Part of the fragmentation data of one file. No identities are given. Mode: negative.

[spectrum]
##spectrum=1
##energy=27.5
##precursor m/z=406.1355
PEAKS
mz=61.988 int=999
mz=181.088 int=20

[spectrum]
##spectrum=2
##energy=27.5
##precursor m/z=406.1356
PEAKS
mz=61.988 int=999

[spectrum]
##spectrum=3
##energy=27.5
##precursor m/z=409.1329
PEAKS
mz=329.176 int=999
mz=409.133 int=419

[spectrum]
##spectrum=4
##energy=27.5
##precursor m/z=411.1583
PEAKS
mz=59.014 int=490
mz=70.037 int=495
mz=71.879 int=481
mz=73.030 int=817
mz=101.024 int=500
mz=113.023 int=570
mz=249.149 int=999
mz=359.112 int=537
mz=367.244 int=560

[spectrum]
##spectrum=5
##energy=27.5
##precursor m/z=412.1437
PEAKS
mz=53.929 int=22
mz=72.986 int=26
mz=99.926 int=387
mz=100.934 int=280
mz=109.934 int=233
mz=115.921 int=435
mz=116.929 int=999
mz=125.928 int=37
mz=255.721 int=24
mz=268.040 int=34
mz=305.122 int=50
mz=337.111 int=58
mz=349.110 int=44
mz=367.121 int=232
mz=376.121 int=500
mz=381.100 int=39
mz=394.132 int=119
mz=408.114 int=37
mz=412.144 int=895

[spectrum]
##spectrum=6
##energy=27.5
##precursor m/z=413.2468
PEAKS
mz=77.919 int=999
mz=93.070 int=921
mz=94.999 int=819
mz=96.937 int=826
mz=134.933 int=930
mz=142.997 int=944

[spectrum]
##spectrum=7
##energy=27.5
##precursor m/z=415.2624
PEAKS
mz=52.999 int=732
mz=158.150 int=892
mz=181.840 int=999
mz=223.064 int=958
mz=282.014 int=922
mz=366.255 int=960

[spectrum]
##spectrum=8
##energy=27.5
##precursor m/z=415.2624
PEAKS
mz=51.981 int=748
mz=104.027 int=862
mz=123.959 int=999
mz=142.116 int=787
mz=142.179 int=884
mz=303.785 int=904

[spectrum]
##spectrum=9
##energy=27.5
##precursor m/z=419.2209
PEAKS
mz=59.014 int=999
mz=88.988 int=53
mz=225.185 int=20
mz=269.046 int=50
mz=329.176 int=26

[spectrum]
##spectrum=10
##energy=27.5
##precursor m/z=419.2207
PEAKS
mz=105.864 int=869
mz=163.176 int=896
mz=336.761 int=914
mz=341.175 int=999

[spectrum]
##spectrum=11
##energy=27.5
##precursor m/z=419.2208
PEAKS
mz=59.014 int=984
mz=71.051 int=537
mz=83.908 int=682
mz=123.073 int=616
mz=216.774 int=579
mz=269.045 int=999
mz=284.091 int=600
mz=353.087 int=616

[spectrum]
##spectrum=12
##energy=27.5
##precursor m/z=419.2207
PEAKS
mz=63.947 int=469
mz=162.925 int=641
mz=239.165 int=999
mz=243.058 int=586
mz=255.106 int=678
mz=269.043 int=558
mz=319.921 int=552
mz=372.054 int=737
mz=383.072 int=657
mz=401.269 int=752

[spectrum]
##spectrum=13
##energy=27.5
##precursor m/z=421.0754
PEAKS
mz=85.029 int=28
mz=191.056 int=999
mz=421.076 int=220

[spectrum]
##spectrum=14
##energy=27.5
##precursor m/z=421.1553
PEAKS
mz=56.076 int=54
mz=59.014 int=89
mz=97.917 int=62
mz=110.918 int=64
mz=216.757 int=72
mz=374.866 int=66
mz=421.156 int=999

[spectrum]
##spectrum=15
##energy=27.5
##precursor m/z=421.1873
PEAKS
mz=50.934 int=541
mz=61.932 int=595
mz=80.059 int=576
mz=255.030 int=871
mz=257.048 int=649
mz=269.046 int=999
mz=291.196 int=694
mz=326.156 int=812
mz=341.138 int=979
mz=341.176 int=970
mz=363.209 int=684

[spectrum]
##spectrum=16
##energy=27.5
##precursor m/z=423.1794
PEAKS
mz=59.014 int=57
mz=68.922 int=51
mz=76.884 int=48
mz=101.024 int=69
mz=322.366 int=53
mz=423.181 int=999

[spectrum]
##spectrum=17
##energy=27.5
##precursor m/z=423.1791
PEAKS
mz=54.973 int=53
mz=57.991 int=56
mz=59.014 int=104
mz=71.013 int=93
mz=84.092 int=63
mz=89.024 int=116
mz=101.025 int=82
mz=126.167 int=68
mz=335.171 int=105
mz=423.180 int=999

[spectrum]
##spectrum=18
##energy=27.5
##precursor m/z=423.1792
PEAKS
mz=56.067 int=64
mz=59.014 int=71
mz=59.026 int=74
mz=71.014 int=71
mz=146.081 int=82
mz=184.777 int=81
mz=191.860 int=75
mz=194.025 int=86
mz=335.171 int=97
mz=423.179 int=999

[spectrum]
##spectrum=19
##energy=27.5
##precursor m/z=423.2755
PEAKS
mz=79.553 int=841
mz=84.380 int=985
mz=110.847 int=999
mz=124.234 int=985

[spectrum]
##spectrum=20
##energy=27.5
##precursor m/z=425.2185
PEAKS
mz=59.014 int=601
mz=71.014 int=29
mz=73.030 int=42
mz=85.029 int=112
mz=95.050 int=32
mz=97.066 int=34
mz=121.066 int=90
mz=123.045 int=162
mz=125.061 int=41
mz=137.061 int=83
mz=151.077 int=30
mz=163.113 int=180
mz=179.108 int=228
mz=181.087 int=290
mz=207.103 int=229
mz=209.046 int=35
mz=219.139 int=31
mz=273.150 int=31
mz=335.186 int=36
mz=365.197 int=321
mz=383.208 int=999
mz=425.213 int=870

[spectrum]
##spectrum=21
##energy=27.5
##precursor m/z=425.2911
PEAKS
mz=58.660 int=859
mz=70.354 int=999
mz=91.707 int=961
mz=92.201 int=989
mz=105.827 int=886
mz=116.128 int=949
mz=158.124 int=849
mz=316.442 int=933

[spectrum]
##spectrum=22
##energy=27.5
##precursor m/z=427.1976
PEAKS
mz=57.034 int=58
mz=59.014 int=501
mz=71.014 int=294
mz=83.014 int=97
mz=89.024 int=116
mz=101.024 int=243
mz=111.009 int=94
mz=111.144 int=51
mz=114.081 int=58
mz=116.157 int=60
mz=119.035 int=77
mz=167.034 int=62
mz=189.128 int=99
mz=201.127 int=72
mz=219.139 int=999
mz=290.768 int=55
mz=383.244 int=95
mz=427.192 int=659

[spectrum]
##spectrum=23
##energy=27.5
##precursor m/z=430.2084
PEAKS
mz=72.009 int=74
mz=120.012 int=22
mz=147.045 int=323
mz=164.072 int=999

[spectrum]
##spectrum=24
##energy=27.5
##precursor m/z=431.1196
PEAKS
mz=59.014 int=682
mz=71.014 int=262
mz=85.029 int=59
mz=87.009 int=37
mz=89.024 int=414
mz=101.025 int=195
mz=113.025 int=109
mz=119.035 int=135
mz=123.045 int=999
mz=147.045 int=66
mz=165.056 int=280
mz=175.040 int=166
mz=181.087 int=94
mz=192.079 int=586
mz=195.030 int=89
mz=207.066 int=67
mz=207.103 int=307
mz=219.030 int=206
mz=251.056 int=71
mz=251.092 int=413
mz=357.083 int=171
mz=431.114 int=523

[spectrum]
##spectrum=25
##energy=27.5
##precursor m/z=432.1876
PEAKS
mz=59.014 int=145
mz=61.988 int=999
mz=268.038 int=340
mz=269.042 int=982
mz=270.049 int=462

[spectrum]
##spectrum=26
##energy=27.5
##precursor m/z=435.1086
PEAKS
mz=59.014 int=152
mz=71.014 int=66
mz=93.035 int=95
mz=109.029 int=135
mz=121.030 int=67
mz=123.045 int=127
mz=125.024 int=140
mz=145.030 int=71
mz=149.996 int=74
mz=151.040 int=81
mz=168.006 int=233
mz=177.019 int=283
mz=189.019 int=386
mz=190.026 int=98
mz=191.035 int=98
mz=216.007 int=79
mz=217.014 int=543
mz=219.030 int=275
mz=231.030 int=195
mz=273.207 int=239
mz=341.066 int=639
mz=435.105 int=999

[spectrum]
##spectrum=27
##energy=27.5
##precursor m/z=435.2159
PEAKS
mz=59.014 int=77
mz=324.794 int=54
mz=435.215 int=999

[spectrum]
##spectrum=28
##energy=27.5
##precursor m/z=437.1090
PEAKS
mz=97.029 int=119
mz=99.009 int=158
mz=109.029 int=151
mz=123.045 int=214
mz=125.024 int=256
mz=137.024 int=100
mz=149.024 int=125
mz=151.040 int=145
mz=161.024 int=135
mz=163.004 int=175
mz=167.035 int=661
mz=177.019 int=127
mz=203.072 int=156
mz=205.051 int=173
mz=206.022 int=118
mz=245.082 int=229
mz=247.061 int=157
mz=289.072 int=516
mz=303.098 int=216
mz=317.066 int=193
mz=347.077 int=999
mz=437.106 int=830

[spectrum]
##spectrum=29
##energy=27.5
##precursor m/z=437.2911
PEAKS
mz=59.014 int=999

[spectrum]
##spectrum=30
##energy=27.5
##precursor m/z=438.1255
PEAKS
mz=61.988 int=999

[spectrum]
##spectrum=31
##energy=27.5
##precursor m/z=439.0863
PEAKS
mz=78.959 int=304
mz=96.960 int=132
mz=96.970 int=999
mz=439.086 int=96

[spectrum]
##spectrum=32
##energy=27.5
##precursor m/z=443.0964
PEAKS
mz=78.959 int=311
mz=96.970 int=999

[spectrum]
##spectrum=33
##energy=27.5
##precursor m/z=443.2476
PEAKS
mz=359.154 int=999
mz=427.216 int=501
mz=443.248 int=233

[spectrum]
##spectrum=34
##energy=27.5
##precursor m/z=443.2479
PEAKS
mz=159.085 int=29
mz=359.154 int=999
mz=427.217 int=490
mz=443.248 int=157

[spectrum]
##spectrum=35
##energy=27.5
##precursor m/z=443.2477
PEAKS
mz=159.085 int=29
mz=359.154 int=999
mz=427.216 int=501
mz=443.247 int=218

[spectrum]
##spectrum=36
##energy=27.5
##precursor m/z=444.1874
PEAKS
mz=61.988 int=999

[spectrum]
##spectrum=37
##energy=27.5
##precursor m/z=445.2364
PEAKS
mz=53.894 int=48
mz=54.947 int=48
mz=59.014 int=999
mz=61.988 int=75
mz=62.074 int=46
mz=153.882 int=61
mz=155.159 int=60
mz=160.876 int=57
mz=190.130 int=68
mz=254.902 int=65
mz=311.222 int=86
mz=380.255 int=67
mz=404.668 int=60
mz=411.376 int=65

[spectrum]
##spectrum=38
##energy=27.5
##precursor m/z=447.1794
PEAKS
mz=62.894 int=96
mz=71.014 int=107
mz=80.900 int=99
mz=131.888 int=104
mz=247.812 int=140
mz=284.033 int=140
mz=285.042 int=122
mz=301.885 int=117
mz=402.450 int=125
mz=428.862 int=136
mz=447.174 int=999

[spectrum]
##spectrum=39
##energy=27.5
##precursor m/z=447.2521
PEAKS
mz=52.915 int=395
mz=59.014 int=542
mz=226.767 int=454
mz=353.082 int=457
mz=447.247 int=999

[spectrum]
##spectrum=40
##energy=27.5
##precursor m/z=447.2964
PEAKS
mz=59.014 int=999
mz=61.988 int=74
mz=91.040 int=22
mz=313.238 int=60

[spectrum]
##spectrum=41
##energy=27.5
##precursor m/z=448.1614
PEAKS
mz=61.988 int=29
mz=122.025 int=48
mz=122.038 int=27
mz=181.087 int=999
mz=285.038 int=25
mz=286.044 int=43
mz=448.161 int=21

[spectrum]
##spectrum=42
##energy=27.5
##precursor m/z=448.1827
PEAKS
mz=59.014 int=39
mz=61.988 int=999
mz=388.199 int=45

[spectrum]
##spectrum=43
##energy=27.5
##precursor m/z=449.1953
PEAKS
mz=59.014 int=797
mz=205.160 int=133
mz=207.176 int=666
mz=208.229 int=120
mz=225.188 int=144
mz=251.165 int=628
mz=256.925 int=113
mz=343.942 int=134
mz=449.195 int=999

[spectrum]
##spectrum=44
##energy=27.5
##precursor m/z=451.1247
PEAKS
mz=97.030 int=85
mz=109.030 int=274
mz=123.045 int=177
mz=125.024 int=258
mz=137.024 int=306
mz=149.025 int=73
mz=151.040 int=149
mz=161.024 int=139
mz=161.062 int=76
mz=165.019 int=141
mz=167.035 int=61
mz=175.041 int=75
mz=179.035 int=115
mz=187.040 int=83
mz=188.048 int=78
mz=202.064 int=70
mz=203.072 int=334
mz=205.050 int=260
mz=221.083 int=79
mz=245.082 int=537
mz=289.072 int=999
mz=451.122 int=769

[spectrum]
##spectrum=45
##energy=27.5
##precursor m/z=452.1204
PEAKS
mz=61.988 int=999

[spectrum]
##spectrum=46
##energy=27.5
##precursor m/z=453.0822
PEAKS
mz=96.960 int=610
mz=133.029 int=31
mz=135.045 int=220
mz=161.024 int=999
mz=161.046 int=33
mz=179.035 int=223
mz=355.104 int=857

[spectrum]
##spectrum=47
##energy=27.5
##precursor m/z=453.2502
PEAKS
mz=59.014 int=999

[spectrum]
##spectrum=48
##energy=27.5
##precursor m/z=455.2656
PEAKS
mz=59.014 int=999

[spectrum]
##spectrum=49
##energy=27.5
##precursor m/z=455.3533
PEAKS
mz=455.353 int=999

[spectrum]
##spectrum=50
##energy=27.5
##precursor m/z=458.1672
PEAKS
mz=59.014 int=37
mz=61.988 int=999

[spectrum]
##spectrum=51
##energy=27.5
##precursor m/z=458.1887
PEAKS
mz=61.988 int=999
mz=167.072 int=163
mz=168.075 int=114

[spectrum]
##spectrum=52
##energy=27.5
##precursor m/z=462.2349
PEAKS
mz=61.988 int=999

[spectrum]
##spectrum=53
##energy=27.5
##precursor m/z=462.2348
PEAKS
mz=61.988 int=999

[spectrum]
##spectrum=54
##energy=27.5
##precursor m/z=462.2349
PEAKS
mz=59.014 int=43
mz=61.988 int=999

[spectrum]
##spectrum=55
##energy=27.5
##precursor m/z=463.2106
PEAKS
mz=71.014 int=52
mz=126.065 int=65
mz=247.170 int=413
mz=266.844 int=66
mz=300.027 int=105
mz=463.212 int=999

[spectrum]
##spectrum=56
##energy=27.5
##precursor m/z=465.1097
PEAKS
mz=59.047 int=50
mz=108.902 int=93
mz=191.056 int=83
mz=195.015 int=63
mz=231.035 int=408
mz=268.946 int=59
mz=273.046 int=338
mz=301.041 int=68
mz=327.054 int=187
mz=387.078 int=258
mz=405.089 int=999
mz=465.114 int=61

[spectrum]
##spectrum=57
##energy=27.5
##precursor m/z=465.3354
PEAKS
mz=61.522 int=666
mz=78.712 int=813
mz=84.138 int=720
mz=92.200 int=999
mz=94.445 int=755
mz=188.296 int=774
mz=200.741 int=909

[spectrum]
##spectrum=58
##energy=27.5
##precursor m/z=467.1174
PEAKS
mz=78.959 int=331
mz=96.970 int=999

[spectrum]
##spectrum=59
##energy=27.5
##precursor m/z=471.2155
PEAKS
mz=59.014 int=404
mz=71.014 int=200
mz=84.040 int=217
mz=263.875 int=206
mz=272.150 int=180
mz=291.933 int=210
mz=346.850 int=205
mz=435.145 int=334
mz=471.217 int=999

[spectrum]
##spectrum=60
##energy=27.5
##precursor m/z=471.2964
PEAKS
mz=277.217 int=999

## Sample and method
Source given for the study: Taxus wallichiana var. chinensis
MS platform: Q Exactive
Title: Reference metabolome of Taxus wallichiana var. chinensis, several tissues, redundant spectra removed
